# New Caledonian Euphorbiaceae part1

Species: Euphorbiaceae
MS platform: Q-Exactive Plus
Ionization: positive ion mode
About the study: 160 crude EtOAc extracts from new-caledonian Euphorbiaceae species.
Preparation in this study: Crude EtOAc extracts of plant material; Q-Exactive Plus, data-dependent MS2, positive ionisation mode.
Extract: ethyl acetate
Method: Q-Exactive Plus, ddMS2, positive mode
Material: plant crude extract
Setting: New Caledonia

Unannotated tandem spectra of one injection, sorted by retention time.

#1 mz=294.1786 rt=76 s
m/e: 294.1785,234.9882,216.9760,123.0444,61.0112,181.0494,191.9545,143.0942,83.0979,247.8336,263.0690,94.0813
rel_int: 999,239,41,18,15,13,13,13,13,12,12,10

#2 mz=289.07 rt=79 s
m/e: 123.0441,163.0388,139.0389,205.0493,151.0389,187.0381,135.0439,245.0442,137.0231,145.0279,124.0474,164.0419
rel_int: 999,400,321,77,70,48,46,44,37,35,34,26

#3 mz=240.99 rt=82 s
m/e: 181.0857,192.0778,84.9601,180.9840,162.9734,182.0892,154.0625,223.0964,102.9705,195.1017,177.0542,193.0819,164.0827,114.0913,180.0776,179.0701,151.0755,198.9946,166.0625,191.0700,148.0516
rel_int: 999,429,405,297,262,64,58,58,57,56,49,44,44,39,38,31,31,28,25,23,21

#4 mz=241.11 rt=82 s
m/e: 181.0857,84.9601,192.0779,180.9840,162.9734,182.0892,195.1016,154.0621,102.9705,177.0544,180.0780,164.0830,223.0964,193.0822,114.0917,166.0619,179.0703,121.0648,151.0751,198.9942,148.0516
rel_int: 999,433,424,262,229,76,68,67,62,62,57,53,51,48,30,30,27,25,21,21,21

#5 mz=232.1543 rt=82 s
m/e: 114.0914,214.1435,132.1018,96.0811,55.0549,115.0947,101.0599,69.0704,115.0755,215.1468,83.0497
rel_int: 999,257,183,51,50,49,43,34,33,28,21

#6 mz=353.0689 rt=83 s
m/e: 139.0388,185.0264,215.0373,167.0158,169.0317,209.0271,197.0263,163.0389,170.0028,99.0445,241.0524,186.0291,79.0215,123.0439,195.0117,151.0386,175.0394
rel_int: 999,981,241,108,88,81,70,65,57,29,27,27,25,23,22,21,21

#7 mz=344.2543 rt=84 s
m/e: 114.0914,227.1750,131.1178,326.2431,228.1589,244.2013,327.2257,89.0600,96.0810,115.0948,214.1430,228.1790,195.1490
rel_int: 999,340,202,143,136,118,97,44,43,35,32,25,21

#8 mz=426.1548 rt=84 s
m/e: 121.0648,139.0388,151.0388,138.0911,123.0441,135.0437,261.0749,287.0543,122.0683,163.0385,140.0420
rel_int: 999,926,115,100,58,48,45,43,28,27,23

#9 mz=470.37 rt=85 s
m/e: 114.0914,227.1750,357.2854,244.2016,470.3699,209.1646,340.2585,322.2484,453.3433,181.0492,96.0810,226.1912,131.1177,452.3594,228.1594,339.2748,123.0441,113.1074,163.0387,435.3329,358.2887,228.1792
rel_int: 999,920,531,512,491,476,416,366,284,233,226,210,203,192,136,122,121,92,84,73,71,69

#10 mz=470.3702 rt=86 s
m/e: 114.0915,227.1750,209.1646,357.2856,244.2017,470.3698,340.2580,322.2485,453.3461,131.1179,96.0810,452.3589,226.1912,358.2890,228.1787,339.2756,341.2645,228.1586,113.1075,454.3453,115.0948,323.2531
rel_int: 999,786,442,435,424,400,384,314,217,214,212,170,165,165,162,112,110,108,103,99,89,88

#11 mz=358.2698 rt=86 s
m/e: 114.0915,228.1593,227.1753,245.1858,358.2697,341.2424,132.1019,340.2594,209.1647,96.0812,131.1178,322.2489,229.1625,115.0948,113.1076,196.0422,115.0756,69.0704,246.1896
rel_int: 999,618,381,325,194,148,121,110,105,100,55,52,42,34,29,29,24,23,21

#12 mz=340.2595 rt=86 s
m/e: 209.1649,114.0916,96.0811,340.2593,227.1753,113.1076,322.2489,226.1915,69.0705,228.1593,210.1683,97.0650,115.0760,323.2551,115.0946,228.1792,79.0547,208.1808,97.0845
rel_int: 999,929,799,661,524,317,307,138,138,111,82,46,40,39,38,37,34,28,28

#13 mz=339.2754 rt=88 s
m/e: 339.2752,114.0915,227.1750,96.0810,209.1647,226.1913,113.1074,322.2476,131.1175,69.0704,115.0948,228.1584
rel_int: 999,291,137,113,83,35,33,25,17,12,11,8

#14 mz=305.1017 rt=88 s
m/e: 139.0388,137.0596,147.0438,221.0805,193.0859,140.0425,175.0749,179.0695,181.0490,138.0627
rel_int: 999,504,242,92,42,38,30,27,23,21

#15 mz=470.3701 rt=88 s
m/e: 114.0914,227.1750,470.3695,209.1646,357.2853,244.2016,340.2586,322.2484,453.3444,226.1913,96.0810,452.3583,131.1177,339.2766,228.1593,358.2881,228.1795,113.1073,341.2609,435.3325,323.2523,121.0647
rel_int: 999,873,513,504,491,478,448,388,248,237,235,226,220,124,118,91,88,87,63,51,45,44

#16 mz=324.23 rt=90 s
m/e: 152.1068,194.1173,114.0914,176.1066,131.1178,193.1333,166.1230,98.0602,263.9415,110.0603,228.9287,246.9382,153.1104,195.1207,245.9307,69.0705,96.0811,61.0113
rel_int: 999,902,558,380,214,128,112,111,88,72,63,52,50,31,29,26,26,21

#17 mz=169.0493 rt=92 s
m/e: 141.0543,169.0491,109.0285,126.0308,111.0442,134.9196,114.0913,61.0112,93.0338,81.0338,125.0596,152.9303,79.0215,142.0576,150.9508,65.0389,155.0335,154.0256,151.0386,90.9479,111.0077,72.9376
rel_int: 999,375,298,167,160,136,126,82,82,70,63,59,54,47,45,39,38,38,30,30,28,28

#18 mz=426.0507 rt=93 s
m/e: 246.9922,343.9974,237.9556,223.9764,241.9869,314.9944,265.0028,316.0014,247.9956,345.0007,163.0390,217.9899,259.0605,334.0124,139.0385,229.0497,205.9661,194.9736,289.0710,247.0599,121.0651,212.9843
rel_int: 999,820,494,361,261,219,137,129,108,107,95,81,78,70,59,55,46,42,39,39,36,33

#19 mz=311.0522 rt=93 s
m/e: 139.0389,227.0219,123.0439,209.0118,179.0013,173.0206,197.0119,140.0422,147.0440,311.0502,160.9902,206.9963,221.0124,111.0436,69.9157,262.3080
rel_int: 999,139,125,113,103,98,95,92,38,32,31,25,23,23,22,21

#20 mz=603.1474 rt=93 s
m/e: 313.0681,311.0538,312.0555,327.0440,450.0886,366.4121,303.8023,414.2020,96.9478
rel_int: 999,440,270,152,106,70,68,64,56

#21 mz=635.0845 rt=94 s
m/e: 343.9972,345.0033,317.0102,314.9945,326.9940,301.9863,363.0157,123.0440,346.0062,329.0099,316.0001,375.0134,194.9736,357.0048,212.9839,210.9686,298.9989,362.0074,327.9989,302.9918,139.0387,224.9841
rel_int: 999,796,187,174,172,166,151,93,85,80,72,71,68,66,65,64,47,35,35,35,34,34

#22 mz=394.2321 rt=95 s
m/e: 394.2319,266.1841,267.1879,377.2049,376.2167
rel_int: 999,273,19,16,9

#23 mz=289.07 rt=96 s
m/e: 123.0442,163.0389,139.0389,243.0647,205.0496,187.0391,215.0705,271.0602,149.0233,151.0389,124.0464,135.0440,145.0283,197.0602,289.0704,164.0428,245.0448,95.0495
rel_int: 999,371,274,87,75,68,61,53,53,49,39,35,28,23,23,22,22,21

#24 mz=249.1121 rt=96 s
m/e: 249.1121,159.0805,187.0754,131.0856,204.0781,189.0910,161.0961,129.0699,231.1017,161.0597,157.0649,123.0442,171.0802,207.0657,216.0785,179.0703,143.0857,199.0750,170.0727,221.1171,145.0650,205.0851
rel_int: 999,761,503,347,340,258,250,208,196,183,167,152,140,112,110,83,82,81,77,76,66,65

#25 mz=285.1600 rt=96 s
m/e: 121.0650,165.1022,285.1597,122.0684,166.1059,93.0703
rel_int: 999,579,439,40,33,33

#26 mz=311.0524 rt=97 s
m/e: 139.0389,227.0224,123.0441,197.0119,140.0423,179.0016,209.0117,173.0217,191.0013,239.0238,225.0053,311.0542,165.9944
rel_int: 999,180,111,100,98,97,88,41,31,29,27,26,24

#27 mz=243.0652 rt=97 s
m/e: 215.0702,149.0233,243.0649,216.0737,114.0915,150.0265,79.0217,197.0596
rel_int: 999,844,141,116,55,55,31,25

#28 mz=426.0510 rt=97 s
m/e: 246.9923,121.0648,343.9974,139.0388,237.9556,223.9761,241.9866,314.9942,258.1120,138.0545,270.1128,345.0009,265.0029,316.0020,163.0386,247.9952,123.0440,217.9898,334.0128,150.0546,194.9745,238.9589
rel_int: 999,982,798,439,439,381,256,225,185,151,142,135,134,129,88,77,74,72,72,68,60,33

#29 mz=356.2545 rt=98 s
m/e: 114.0915,208.1332,227.1752,131.1179,85.0652,113.0600,96.0812,244.2019,190.1226,115.0950,226.1921,64.0815,113.1076,207.1489
rel_int: 999,188,128,117,110,86,68,55,47,32,31,29,26,22

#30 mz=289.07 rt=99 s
m/e: 123.0442,163.0389,139.0389,243.0648,187.0390,205.0496,215.0704,151.0392,271.0601,124.0464,149.0233,135.0439,145.0281,245.0443,164.0423,225.0540,197.0598,167.0340
rel_int: 999,385,333,81,70,68,60,60,58,45,41,40,32,28,26,26,25,21
